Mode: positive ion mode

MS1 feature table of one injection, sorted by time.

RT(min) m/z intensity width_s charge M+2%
7.43 129.092 8.1e4 12 - -
7.43 118.065 5.9e4 17 - -
7.43 615.174 5.6e4 10 - -
7.43 223.108 5.3e4 7 - -
7.43 174.998 4.7e4 10 - -
7.45 173.081 2.9e5 13 - -
7.45 144.096 2.2e5 13 - -
7.45 425.093 1.3e5 48 - -
7.45 184.060 7.0e4 35 - -
7.45 155.071 5.3e4 12 - -
7.45 633.200 4.5e4 6 - -
7.45 183.078 4.5e4 9 - -
7.48 453.173 1.2e5 13 - -
7.48 91.054 5.9e4 10 - -
7.48 343.233 5.0e4 12 - -
7.48 400.149 4.6e4 20 - -
7.48 146.081 4.2e4 17 - -
7.50 115.039 3.1e5 21 - -
7.50 429.044 7.9e4 50 - -
7.50 301.031 6.7e4 20 - -
7.50 499.067 4.6e4 24 - -
7.50 450.170 4.5e4 12 - -
7.50 118.050 4.2e4 22 - -
7.53 171.077 3.3e5 17 - -
7.53 389.118 3.1e5 26 1 -
7.53 786.163 1.4e5 14 - -
7.53 153.066 9.8e4 17 - -
7.53 199.071 5.6e4 14 - -
7.53 207.124 5.2e4 47 - -
7.53 485.069 4.5e4 18 - -
7.53 450.140 4.4e4 9 - -
7.53 188.092 4.1e4 23 - -
7.53 186.076 4.0e4 24 - -
7.55 382.134 4.9e5 21 1 -
7.55 399.146 4.8e5 24 - -
7.55 366.096 1.8e5 15 - -
7.55 265.103 1.6e5 18 - -
7.55 451.136 1.5e5 18 - -
7.55 367.049 1.5e5 17 - -
7.55 197.045 1.3e5 23 - -
